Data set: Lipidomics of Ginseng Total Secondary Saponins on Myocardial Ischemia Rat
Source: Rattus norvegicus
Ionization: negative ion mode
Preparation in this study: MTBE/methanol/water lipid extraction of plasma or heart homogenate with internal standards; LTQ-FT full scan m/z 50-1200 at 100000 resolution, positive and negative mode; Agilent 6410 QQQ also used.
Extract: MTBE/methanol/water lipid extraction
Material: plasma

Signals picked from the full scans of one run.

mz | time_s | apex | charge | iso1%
566.498 | 505 | 9.7e2 | - | -
566.134 | 505 | 9.6e2 | 3 | 147
622.333 | 506 | 2.8e3 | - | -
1045.688 | 507 | 3.8e3 | - | -
592.324 | 508 | 2.7e3 | - | -
821.611 | 510 | 2.2e3 | - | -
860.549 | 511 | 3.2e3 | - | -
567.341 | 513 | 3.1e3 | - | -
556.353 | 513 | 3.0e3 | - | -
610.419 | 515 | 9.1e2 | - | -
571.337 | 517 | 7.3e3 | 1 | 23
1063.698 | 517 | 6.6e3 | 1 | 69
494.326 | 517 | 4.4e3 | - | -
532.342 | 517 | 2.5e3 | - | -
660.350 | 519 | 4.2e3 | - | -
620.355 | 523 | 6.5e3 | 1 | 30
550.352 | 524 | 3.2e3 | - | -
966.665 | 527 | 1.5e3 | - | -
742.500 | 529 | 3.1e3 | - | -
694.309 | 532 | 1.7e3 | - | -
583.256 | 534 | 2.7e3 | - | -
829.560 | 534 | 2.7e3 | - | -
705.340 | 534 | 2.5e3 | - | -
569.298 | 534 | 1.0e3 | - | -
626.321 | 535 | 5.5e3 | - | -
652.324 | 536 | 5.5e3 | - | -
653.340 | 536 | 4.4e3 | - | -
587.357 | 536 | 1.5e3 | - | -
561.334 | 537 | 1.5e3 | - | -
568.819 | 537 | 7.4e2 | - | -
508.332 | 538 | 3.1e3 | - | -
612.352 | 538 | 1.9e3 | - | -
636.323 | 538 | 1.4e3 | - | -
627.409 | 539 | 4.7e3 | - | -
642.363 | 539 | 2.3e3 | - | -
792.494 | 539 | 2.2e3 | - | -
855.584 | 539 | 1.8e3 | - | -
602.387 | 539 | 1.6e3 | - | -
578.383 | 539 | 1.6e3 | - | -
600.390 | 540 | 6.4e3 | - | -
828.555 | 540 | 5.8e3 | - | -
654.344 | 540 | 1.5e3 | - | -
567.914 | 540 | 1.0e3 | - | -
627.324 | 541 | 2.6e3 | - | -
628.318 | 542 | 2.1e3 | - | -
613.392 | 542 | 2.1e3 | - | -
568.049 | 542 | 1.1e3 | - | -
698.320 | 543 | 7.5e3 | - | -
560.331 | 545 | 6.8e3 | - | -
568.889 | 545 | 1.1e3 | - | -
620.324 | 546 | 2.8e3 | - | -
1149.688 | 546 | 2.7e3 | - | -
509.288 | 546 | 1.7e3 | - | -
567.976 | 546 | 1.6e3 | - | -
508.333 | 547 | 5.5e3 | - | -
610.419 | 547 | 5.0e3 | - | -
569.202 | 547 | 4.1e3 | - | -
699.323 | 547 | 3.1e3 | - | -
568.615 | 547 | 3.0e3 | - | -
568.833 | 547 | 2.9e3 | - | -
568.144 | 547 | 2.8e3 | 1 | 53
1092.629 | 547 | 2.8e3 | - | -
1091.352 | 547 | 2.7e3 | 2 | 73
568.589 | 547 | 2.5e3 | - | -
568.123 | 547 | 2.4e3 | 2 | 106
568.714 | 547 | 2.4e3 | 2 | 66
568.763 | 547 | 2.1e3 | 3 | 83
567.936 | 547 | 2.1e3 | - | -
569.459 | 547 | 2.0e3 | - | -
568.021 | 547 | 1.9e3 | - | -
568.769 | 547 | 1.9e3 | 3 | 94
567.759 | 547 | 1.9e3 | 3 | 84
1091.246 | 547 | 1.8e3 | - | -
568.073 | 547 | 1.8e3 | - | -
569.470 | 547 | 1.7e3 | - | -
567.899 | 547 | 1.6e3 | - | -
567.865 | 547 | 1.5e3 | - | -
567.850 | 547 | 1.5e3 | 3 | 162
567.923 | 547 | 1.4e3 | - | -
569.376 | 548 | 6.3e3 | - | -
1092.778 | 548 | 4.1e3 | 1 | 31
568.597 | 548 | 3.2e3 | 2 | 55
568.132 | 548 | 2.7e3 | 2 | 81
568.573 | 548 | 2.2e3 | - | -
568.030 | 548 | 2.2e3 | - | -
1092.868 | 548 | 2.1e3 | - | -
569.244 | 548 | 2.0e3 | - | -
568.103 | 548 | 1.9e3 | - | -
568.694 | 548 | 1.8e3 | 2 | 102
568.721 | 548 | 1.6e3 | 3 | 84
1091.435 | 548 | 1.6e3 | 3 | 243
568.752 | 548 | 1.4e3 | 3 | 134
568.060 | 548 | 1.3e3 | - | -
612.389 | 549 | 5.1e3 | - | -
568.161 | 549 | 2.7e3 | 3 | 163
568.140 | 549 | 2.5e3 | 2 | 87
568.729 | 549 | 2.4e3 | 3 | 56
571.471 | 549 | 2.4e3 | - | -
567.991 | 549 | 2.3e3 | - | -
568.784 | 549 | 2.1e3 | 2 | 86
568.667 | 549 | 2.1e3 | 2 | 98
1091.415 | 549 | 2.1e3 | - | -
569.230 | 549 | 2.0e3 | - | -
568.702 | 549 | 1.9e3 | 3 | 66
1092.990 | 549 | 1.9e3 | - | -
568.009 | 549 | 1.9e3 | - | -
1092.583 | 549 | 1.7e3 | - | -
568.684 | 549 | 1.7e3 | 2 | 99
1091.645 | 550 | 7.8e3 | 1 | 60
725.510 | 550 | 5.3e3 | - | -
677.497 | 550 | 5.1e3 | - | -
1091.467 | 550 | 3.4e3 | 3 | 101
568.118 | 550 | 2.7e3 | 2 | 78
568.695 | 550 | 2.6e3 | 2 | 71
561.334 | 550 | 2.4e3 | - | -
568.650 | 550 | 2.3e3 | 2 | 64
568.659 | 550 | 2.3e3 | 2 | 64
1091.485 | 550 | 2.2e3 | - | -
568.038 | 550 | 2.2e3 | - | -
568.111 | 550 | 2.2e3 | 2 | 76
568.679 | 550 | 2.2e3 | 3 | 105
568.001 | 550 | 2.2e3 | - | -
568.090 | 550 | 2.1e3 | - | -
568.099 | 550 | 2.1e3 | - | -
1091.398 | 550 | 2.0e3 | 2 | 123
568.656 | 550 | 1.8e3 | 2 | 80
569.476 | 550 | 1.7e3 | - | -
567.887 | 550 | 1.7e3 | - | -
568.014 | 550 | 1.6e3 | - | -
567.877 | 550 | 1.5e3 | - | -
568.756 | 550 | 1.3e3 | - | -
568.816 | 550 | 1.1e3 | 3 | 132
1161.722 | 551 | 7.9e3 | - | -
545.873 | 551 | 4.3e3 | 2 | 53
572.373 | 551 | 3.4e3 | - | -
569.311 | 551 | 3.2e3 | - | -
568.106 | 551 | 3.1e3 | 2 | 80
568.094 | 551 | 3.1e3 | 2 | 83
568.055 | 551 | 3.0e3 | 2 | 92
568.136 | 551 | 2.7e3 | 2 | 87
1092.824 | 551 | 2.6e3 | - | -
568.126 | 551 | 2.5e3 | 2 | 105
568.707 | 551 | 2.4e3 | 2 | 65
567.964 | 551 | 2.2e3 | - | -
568.082 | 551 | 2.1e3 | - | -
568.672 | 551 | 2.1e3 | 3 | 110
568.824 | 551 | 2.0e3 | 3 | 75
568.746 | 551 | 1.9e3 | 2 | 113
545.853 | 551 | 1.9e3 | - | -
568.636 | 551 | 1.9e3 | 3 | 100
1091.935 | 551 | 1.9e3 | - | -
567.983 | 551 | 1.9e3 | - | -
568.048 | 551 | 1.9e3 | - | -
567.927 | 551 | 1.9e3 | - | -
569.255 | 551 | 1.8e3 | - | -
568.947 | 551 | 1.7e3 | 3 | 146
1091.992 | 551 | 1.4e3 | - | -
567.810 | 551 | 1.4e3 | 3 | 168
567.822 | 551 | 1.2e3 | - | -
794.592 | 552 | 3.3e3 | - | -
567.906 | 552 | 2.2e3 | - | -
568.075 | 552 | 2.1e3 | - | -
569.265 | 552 | 2.0e3 | - | -
568.689 | 552 | 1.9e3 | 3 | 67
568.026 | 552 | 1.9e3 | - | -
568.067 | 552 | 1.9e3 | - | -
568.663 | 552 | 1.8e3 | - | -
568.788 | 552 | 1.8e3 | 2 | 104
568.738 | 552 | 1.8e3 | 2 | 86
568.675 | 552 | 1.8e3 | - | -
508.355 | 552 | 1.7e3 | - | -
723.473 | 552 | 1.4e3 | - | -
762.514 | 553 | 2.5e3 | - | -
638.356 | 554 | 3.9e3 | - | -
602.387 | 554 | 2.4e3 | - | -
548.298 | 555 | 5.7e3 | - | -
600.390 | 556 | 6.1e3 | - | -
742.500 | 556 | 4.5e3 | - | -
704.337 | 557 | 5.8e3 | - | -
626.321 | 557 | 5.0e3 | 1 | 30
939.645 | 558 | 1.8e3 | - | -
611.368 | 560 | 4.3e3 | - | -
584.350 | 560 | 3.6e3 | - | -
534.358 | 562 | 4.5e3 | - | -
582.367 | 568 | 1.9e3 | - | -
583.373 | 570 | 1.2e3 | - | -
473.283 | 573 | 5.7e3 | - | -
610.420 | 573 | 1.8e3 | - | -
620.395 | 575 | 2.8e3 | - | -
650.366 | 577 | 7.0e3 | - | -
864.614 | 577 | 5.1e3 | - | -
522.357 | 577 | 3.1e3 | - | -
464.316 | 577 | 3.0e3 | - | -
599.368 | 578 | 3.3e3 | - | -
572.349 | 578 | 2.4e3 | - | -
714.414 | 583 | 2.9e3 | - | -
629.456 | 585 | 4.3e3 | - | -
740.474 | 585 | 1.4e3 | - | -
540.331 | 586 | 4.1e3 | - | -
950.676 | 588 | 2.6e3 | - | -
981.741 | 588 | 2.3e3 | - | -
627.410 | 589 | 6.1e3 | - | -
610.419 | 589 | 5.3e3 | - | -
939.645 | 589 | 4.5e3 | 1 | 46
677.498 | 589 | 3.6e3 | - | -
966.664 | 589 | 3.4e3 | - | -
600.391 | 590 | 4.8e3 | - | -
1003.691 | 590 | 2.2e3 | - | -
418.293 | 590 | 1.0e3 | - | -
606.415 | 592 | 3.8e3 | - | -
628.413 | 592 | 2.0e3 | - | -
564.332 | 593 | 9.7e2 | - | -
728.392 | 597 | 4.1e3 | - | -
791.491 | 597 | 1.9e3 | - | -
712.398 | 603 | 6.7e3 | 1 | 55
681.297 | 603 | 6.3e3 | - | -
748.374 | 604 | 3.2e3 | - | -
664.381 | 605 | 5.4e3 | - | -
536.373 | 605 | 2.7e3 | - | -
677.498 | 612 | 2.0e3 | - | -
792.409 | 613 | 6.1e3 | - | -
782.380 | 613 | 4.5e3 | - | -
549.344 | 613 | 2.1e3 | - | -
742.500 | 614 | 5.6e3 | - | -
809.399 | 614 | 2.6e3 | - | -
610.419 | 614 | 1.6e3 | - | -
600.391 | 615 | 4.7e3 | - | -
966.664 | 615 | 2.2e3 | - | -
601.280 | 617 | 2.8e3 | - | -
931.619 | 618 | 5.4e3 | 1 | 54
550.283 | 618 | 2.8e3 | - | -
748.374 | 620 | 7.7e3 | 1 | 47
524.277 | 621 | 4.5e3 | - | -
648.426 | 621 | 4.2e3 | - | -
1062.683 | 622 | 2.8e3 | - | -
1012.666 | 624 | 6.7e3 | 1 | 57
828.555 | 625 | 7.1e3 | - | -
725.510 | 625 | 3.2e3 | - | -
677.499 | 625 | 2.3e3 | - | -
627.409 | 626 | 6.1e3 | - | -
716.475 | 626 | 5.4e3 | - | -
600.390 | 626 | 4.4e3 | - | -
939.645 | 626 | 3.3e3 | 1 | 54
494.362 | 627 | 3.6e3 | - | -
540.332 | 627 | 2.3e3 | - | -
608.431 | 628 | 6.3e3 | - | -
610.410 | 628 | 4.2e3 | - | -
492.347 | 629 | 2.2e3 | - | -
479.321 | 630 | 5.6e3 | - | -
799.430 | 632 | 6.4e3 | 1 | 77
536.343 | 633 | 5.5e3 | - | -
636.425 | 633 | 3.1e3 | - | -
508.283 | 637 | 6.2e3 | - | -
757.402 | 637 | 3.3e3 | - | -
634.447 | 638 | 6.5e3 | - | -
663.473 | 639 | 3.7e3 | - | -
734.379 | 640 | 6.1e3 | - | -
607.423 | 644 | 3.8e3 | - | -
619.347 | 645 | 4.8e3 | - | -
591.464 | 648 | 1.4e3 | - | -
692.413 | 650 | 2.8e3 | - | -
923.508 | 657 | 3.3e3 | - | -
828.555 | 660 | 6.5e3 | 1 | 56
600.391 | 660 | 5.8e3 | - | -
744.424 | 660 | 4.6e3 | - | -
939.644 | 660 | 2.9e3 | - | -
699.421 | 660 | 2.1e3 | - | -
627.409 | 661 | 6.2e3 | - | -
621.438 | 661 | 5.8e3 | - | -
725.510 | 661 | 2.3e3 | - | -
772.455 | 662 | 5.8e3 | 1 | 38
716.475 | 662 | 4.0e3 | - | -
740.472 | 662 | 1.7e3 | - | -
726.449 | 663 | 5.3e3 | - | -
610.446 | 664 | 7.1e3 | - | -
789.445 | 664 | 2.5e3 | - | -
894.478 | 665 | 2.6e3 | - | -
636.462 | 667 | 4.3e3 | - | -
818.556 | 675 | 2.4e3 | - | -
540.331 | 676 | 2.3e3 | - | -
637.349 | 678 | 7.1e3 | 1 | 44
715.365 | 678 | 3.9e3 | - | -
698.419 | 678 | 2.3e3 | - | -
664.369 | 679 | 7.5e3 | 1 | 40
601.373 | 679 | 6.7e3 | - | -
717.519 | 679 | 3.3e3 | - | -
705.337 | 680 | 2.8e3 | - | -
790.458 | 684 | 7.1e3 | - | -
720.444 | 685 | 3.0e3 | - | -
678.472 | 687 | 7.3e3 | 1 | 56
762.508 | 692 | 4.1e3 | - | -
763.562 | 694 | 4.6e3 | - | -
828.518 | 696 | 4.9e3 | - | -
804.474 | 697 | 6.4e3 | - | -
768.497 | 698 | 4.7e3 | - | -
857.520 | 698 | 4.1e3 | - | -
568.363 | 698 | 3.3e3 | - | -
814.503 | 699 | 4.6e3 | - | -
761.546 | 700 | 7.2e3 | 1 | 44
842.556 | 700 | 3.1e3 | - | -
831.489 | 702 | 3.8e3 | - | -
805.411 | 702 | 2.2e3 | - | -
713.421 | 702 | 1.1e3 | - | -
601.394 | 703 | 5.4e3 | - | -
838.594 | 703 | 3.2e3 | - | -
818.490 | 703 | 3.0e3 | - | -
788.525 | 704 | 6.8e3 | - | -
505.352 | 704 | 6.0e3 | - | -
883.539 | 704 | 2.9e3 | - | -
750.438 | 706 | 7.3e3 | 1 | 67
735.463 | 706 | 6.4e3 | - | -
793.504 | 706 | 4.1e3 | - | -
811.385 | 706 | 3.5e3 | - | -
734.394 | 706 | 3.1e3 | - | -
713.492 | 706 | 1.8e3 | - | -
713.527 | 706 | 1.5e3 | - | -
830.563 | 707 | 6.7e3 | 1 | 26
479.357 | 707 | 6.3e3 | - | -
901.546 | 707 | 5.1e3 | - | -
822.530 | 707 | 4.1e3 | - | -
602.388 | 707 | 3.9e3 | - | -
555.443 | 707 | 2.9e3 | - | -
713.441 | 707 | 2.9e3 | 1 | 51
413.781 | 707 | 2.3e3 | - | -
713.502 | 707 | 1.6e3 | - | -
814.516 | 708 | 5.9e3 | - | -
857.201 | 708 | 1.0e3 | - | -
819.504 | 709 | 7.1e3 | 1 | 45
557.458 | 709 | 4.7e3 | - | -
829.512 | 709 | 4.1e3 | - | -
426.788 | 709 | 3.4e3 | - | -
836.564 | 709 | 1.6e3 | - | -
713.516 | 709 | 1.2e3 | - | -
803.509 | 710 | 7.7e3 | - | -
413.279 | 710 | 6.8e3 | - | -
949.672 | 710 | 5.5e3 | 1 | 56
593.479 | 710 | 3.8e3 | - | -
740.475 | 710 | 3.5e3 | - | -
677.498 | 710 | 3.4e3 | - | -
830.528 | 710 | 2.8e3 | - | -
850.553 | 710 | 2.6e3 | - | -
871.498 | 710 | 2.5e3 | - | -
744.424 | 710 | 2.0e3 | - | -
826.606 | 710 | 1.2e3 | - | -
519.373 | 711 | 2.9e3 | - | -
725.510 | 711 | 2.3e3 | - | -
826.596 | 711 | 1.6e3 | - | -
888.533 | 712 | 5.0e3 | - | -
804.474 | 712 | 4.1e3 | - | -
949.510 | 712 | 3.4e3 | - | -
881.496 | 712 | 2.9e3 | 1 | 69
440.759 | 712 | 2.1e3 | - | -
603.391 | 712 | 1.8e3 | - | -
805.411 | 713 | 2.4e3 | - | -
602.398 | 713 | 1.2e3 | - | -
736.481 | 714 | 2.4e3 | - | -
818.556 | 715 | 7.1e3 | - | -
791.491 | 715 | 2.8e3 | - | -
713.452 | 715 | 1.4e3 | - | -
765.577 | 716 | 6.6e3 | 1 | 37
807.504 | 716 | 4.6e3 | - | -
907.536 | 716 | 3.9e3 | - | -
723.523 | 716 | 3.4e3 | - | -
714.510 | 717 | 2.4e3 | - | -
885.553 | 717 | 1.9e3 | - | -
843.519 | 717 | 1.6e3 | - | -
891.552 | 719 | 6.9e3 | 1 | 48
942.498 | 719 | 4.5e3 | - | -
915.478 | 719 | 4.3e3 | - | -
802.564 | 719 | 2.6e3 | - | -
814.517 | 719 | 1.5e3 | - | -
901.581 | 720 | 5.5e3 | - | -
892.533 | 720 | 3.0e3 | - | -
874.762 | 720 | 1.1e3 | - | -
858.403 | 720 | 1.1e3 | - | -
868.533 | 722 | 6.8e3 | 1 | 42
400.272 | 722 | 4.8e3 | - | -
790.516 | 722 | 3.3e3 | 1 | 53
441.767 | 723 | 4.0e3 | - | -
851.511 | 723 | 3.9e3 | - | -
934.522 | 723 | 3.0e3 | - | -
740.526 | 723 | 2.7e3 | - | -
864.576 | 723 | 2.4e3 | - | -
824.524 | 724 | 1.6e3 | - | -
786.509 | 725 | 4.2e3 | - | -
827.600 | 726 | 4.3e3 | - | -
910.523 | 726 | 4.1e3 | - | -
826.358 | 726 | 2.8e3 | 3 | 123
429.767 | 726 | 2.8e3 | - | -
763.539 | 727 | 1.6e3 | - | -
850.041 | 728 | 1.2e3 | - | -
851.603 | 729 | 6.9e3 | 1 | 28
843.531 | 729 | 5.3e3 | - | -
851.490 | 729 | 5.3e3 | - | -
851.665 | 729 | 4.2e3 | - | -
851.473 | 729 | 4.1e3 | - | -
850.835 | 729 | 3.6e3 | 2 | 64
889.573 | 729 | 3.0e3 | - | -
850.852 | 729 | 3.0e3 | 2 | 82
851.394 | 729 | 2.8e3 | - | -
